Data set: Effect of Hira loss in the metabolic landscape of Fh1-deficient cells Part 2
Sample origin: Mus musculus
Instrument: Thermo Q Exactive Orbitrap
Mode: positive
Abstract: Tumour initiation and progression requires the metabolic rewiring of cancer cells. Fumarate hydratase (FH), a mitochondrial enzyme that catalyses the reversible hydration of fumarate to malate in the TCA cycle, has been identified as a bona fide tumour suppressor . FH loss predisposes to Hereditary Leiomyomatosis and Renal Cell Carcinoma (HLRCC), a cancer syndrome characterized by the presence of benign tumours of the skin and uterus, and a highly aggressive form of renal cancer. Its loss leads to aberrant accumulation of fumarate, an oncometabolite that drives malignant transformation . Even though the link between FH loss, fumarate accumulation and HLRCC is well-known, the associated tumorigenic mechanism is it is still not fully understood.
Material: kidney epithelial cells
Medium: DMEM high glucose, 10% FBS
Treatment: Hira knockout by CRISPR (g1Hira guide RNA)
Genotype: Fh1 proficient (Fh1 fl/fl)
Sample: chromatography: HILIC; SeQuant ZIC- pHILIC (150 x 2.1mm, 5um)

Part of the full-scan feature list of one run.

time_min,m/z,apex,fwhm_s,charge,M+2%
3.46,325.154,2.8e6,13,1,5
3.54,114.055,2.0e6,13,1,-
3.54,141.066,1.3e6,13,1,-
3.56,167.089,1.0e7,5,-,-
3.56,103.054,2.9e6,4,-,-
3.59,149.060,1.5e6,5,-,-
3.63,132.102,1.7e6,9,-,-
3.67,166.086,3.7e8,11,1,-
3.67,120.081,1.5e8,11,1,-
3.67,103.054,1.1e7,8,1,-
3.67,207.113,3.3e6,14,1,-
3.67,131.049,3.0e6,10,1,-
3.67,118.065,2.9e6,11,1,12
3.67,144.081,2.2e6,11,1,-
3.67,107.049,1.7e6,10,1,-
3.67,404.218,1.5e6,16,-,-
3.69,171.113,1.1e7,34,1,-
3.69,234.077,9.0e6,21,1,4
3.69,149.060,2.9e6,9,1,-
3.69,190.086,2.2e6,13,1,-
3.69,167.083,1.6e6,11,-,-
3.69,203.103,1.5e6,14,1,-
3.69,250.051,1.4e6,24,-,-
3.71,345.087,2.3e7,18,1,3
3.71,103.054,9.4e6,6,1,-
3.75,114.091,1.3e6,63,-,-
3.90,130.050,1.3e6,11,-,-
3.98,137.046,2.2e6,10,1,4
4.01,86.096,3.2e6,6,-,-
4.01,148.097,1.4e6,14,1,-
4.09,104.071,4.3e6,28,1,-
4.11,86.096,1.7e7,5,-,-
4.11,130.050,4.2e6,13,1,4
4.11,112.051,2.7e6,9,1,-
4.11,114.091,1.4e6,8,-,-
4.13,370.233,2.0e6,49,1,-
4.15,132.102,1.9e8,8,1,-
4.20,171.113,1.0e7,16,-,-
4.20,132.096,1.8e6,11,-,-
4.24,86.096,3.0e7,5,1,-
4.26,132.102,2.8e8,11,1,-
4.26,133.105,1.8e7,11,1,-
4.26,173.128,4.1e6,16,1,-
4.26,83.060,3.5e6,174,-,-
4.28,86.096,3.4e7,14,1,-
4.28,171.113,1.0e7,8,-,-
4.28,241.079,1.8e6,15,1,-
4.30,219.097,3.4e6,20,1,-
4.34,119.090,1.4e6,6,-,-
4.36,204.123,2.2e7,19,1,-
4.36,130.050,6.5e6,11,1,-
4.38,104.071,3.5e6,16,-,-
4.40,162.076,8.4e6,14,1,-
4.42,102.128,1.3e6,24,-,-
4.49,127.073,1.4e6,9,-,-
4.55,114.091,1.2e6,10,-,-
4.57,118.086,1.4e8,16,1,-
4.61,150.058,3.8e6,6,-,-
4.61,132.097,1.4e6,18,-,-
4.63,211.069,1.4e6,16,-,-
4.66,86.096,3.6e7,15,-,-
4.66,133.105,1.5e7,6,1,-
4.66,171.113,1.0e7,16,-,-
4.66,189.087,4.3e6,23,1,-
4.66,132.098,1.4e6,10,-,-
4.74,152.054,1.8e6,5,-,-
4.82,104.071,2.9e6,6,-,-
4.84,135.027,2.0e6,6,-,-
4.87,150.074,1.6e6,5,-,-
4.87,150.041,1.2e6,5,-,-
4.89,102.055,2.3e6,6,-,-
4.89,150.053,1.3e6,15,-,-
4.93,150.058,2.0e8,18,1,5
4.93,104.053,1.3e7,18,1,4
4.93,151.061,1.1e7,18,1,5
4.95,133.032,5.7e7,18,1,5
4.95,148.043,1.7e6,14,-,-
4.97,445.165,3.3e6,67,1,-
4.97,250.051,1.3e6,91,-,-
4.99,104.071,3.1e6,14,-,-
4.99,423.183,1.2e6,100,-,-
5.07,118.086,1.2e6,8,-,-
5.28,205.097,3.3e7,18,1,-
5.28,416.185,1.9e6,18,1,5
5.31,188.071,2.3e7,19,1,1
5.37,159.092,1.6e6,18,-,-
5.45,139.050,2.0e6,24,1,-
5.62,104.071,4.8e6,61,-,-
5.69,171.113,7.4e6,11,-,-
5.79,114.091,1.3e6,29,-,-
5.87,166.107,7.7e6,14,1,-
5.87,72.081,4.8e6,6,-,-
5.94,170.092,4.2e6,6,-,-
5.94,114.091,1.3e6,10,-,-
5.96,356.218,1.9e6,26,1,-
6.04,118.086,9.2e7,19,1,1
6.04,171.113,1.0e7,28,-,-
6.06,72.081,1.1e7,8,1,-
6.06,83.060,2.3e6,10,-,-
6.08,130.086,1.5e6,20,1,-
6.13,126.136,4.3e7,20,1,1
6.15,170.092,1.5e7,10,-,-
6.17,80.131,6.9e6,14,-,-
6.21,170.092,1.8e7,5,1,1
6.21,171.113,9.8e6,36,-,-
6.21,104.071,3.3e6,18,-,-
6.21,173.092,2.1e6,33,-,-
6.23,124.087,1.6e6,21,1,-
6.38,116.071,1.7e8,6,-,-
6.44,116.071,3.0e8,4,-,-
6.53,116.075,3.0e6,23,1,69
6.55,117.074,2.5e7,6,1,-
6.55,70.065,7.2e6,16,-,-
6.55,83.060,3.4e6,13,-,-
6.55,116.066,3.0e6,10,-,-
6.55,116.057,1.8e6,10,-,-
6.55,116.056,1.2e6,11,-,-
6.57,116.083,2.1e6,15,-,-
6.57,116.076,1.8e6,18,-,-
6.61,116.071,4.9e8,14,1,-
6.61,117.074,2.8e7,14,1,1
6.61,327.158,4.8e6,39,1,-
6.61,157.097,2.5e6,21,1,-
6.61,102.128,1.3e6,26,-,-
6.67,117.068,1.9e6,14,-,-
6.71,116.059,1.4e6,11,-,-
6.74,116.084,1.3e6,8,-,-
6.80,117.074,1.3e7,5,-,-
6.86,117.074,9.5e6,8,-,-
6.95,170.092,1.9e6,13,-,-
7.03,171.113,7.1e6,22,-,-
7.07,170.092,2.3e6,9,-,-
7.11,162.112,1.6e6,9,-,-
7.26,83.060,2.0e6,7,-,-
7.30,333.169,9.4e6,20,1,4
7.32,123.084,1.8e6,21,1,-
7.37,122.081,4.0e7,20,1,1
7.37,104.071,5.0e6,24,-,-
7.37,170.092,2.7e6,26,1,-
7.37,212.118,1.4e6,103,-,-
7.49,239.139,3.8e6,60,-,-
7.49,102.128,2.9e6,19,1,-
7.49,137.079,1.5e6,9,-,-
7.53,171.113,7.7e6,26,-,-
7.55,162.112,3.0e7,22,1,1
7.55,165.054,2.2e7,11,-,-
7.55,190.107,1.8e6,269,-,-
7.61,165.055,2.4e7,10,1,1
7.61,147.044,4.0e6,14,1,-
7.61,137.079,2.0e6,10,1,-
7.64,182.081,1.2e8,25,1,-
7.64,136.076,2.4e7,25,1,1
7.66,119.049,3.4e6,25,-,-
7.68,123.044,6.6e6,25,1,-
7.68,212.091,1.6e6,26,-,-
7.68,223.108,1.5e6,26,1,-
7.70,147.044,3.9e6,10,-,-
7.82,146.117,7.0e6,23,1,-
7.84,122.081,2.4e6,10,-,-
8.05,499.057,3.1e6,30,-,-
8.08,340.047,2.0e6,26,-,-
8.08,707.075,1.5e6,29,-,-
8.10,713.066,1.5e7,28,1,81
8.10,711.069,1.3e7,28,1,-
8.10,717.060,6.7e6,28,-,-
8.10,709.072,6.2e6,28,1,-
8.10,719.057,2.9e6,26,1,35
8.10,446.054,2.7e6,28,-,-
8.10,338.050,2.5e6,28,-,-
8.10,444.056,2.4e6,28,-,-
8.10,497.060,2.4e6,29,-,-
8.10,501.054,2.3e6,28,-,-
8.10,448.051,1.7e6,26,-,-
8.10,336.053,1.3e6,25,-,-
8.10,552.060,1.2e6,21,-,-
8.18,183.086,2.1e6,5,1,-
8.20,122.081,1.3e6,35,-,-
8.22,205.068,8.9e6,9,1,1
8.26,171.113,8.9e6,11,-,-
8.39,171.113,9.7e6,6,-,-
8.41,166.053,2.4e6,13,1,5
8.45,175.108,7.4e6,15,1,1
8.45,104.071,5.8e6,21,-,-
8.54,171.113,1.0e7,9,-,-
8.54,114.091,1.3e6,19,-,-
8.56,117.066,8.6e6,16,-,-
8.56,104.071,5.4e6,5,-,-
8.62,171.113,1.1e7,10,-,-
8.75,247.129,2.9e6,14,1,-
8.83,171.113,1.0e7,8,-,-
8.85,247.058,1.5e6,13,1,-
8.96,188.103,1.4e7,15,1,30
8.96,180.087,4.8e6,16,1,-
8.96,315.158,1.7e6,58,-,-
9.08,275.135,3.0e6,16,1,-
9.10,445.164,3.6e6,41,1,-
9.18,250.051,2.5e6,37,-,-
9.18,193.095,1.4e6,34,1,-
9.20,236.073,1.7e6,32,1,-
9.27,212.095,2.0e8,50,1,5
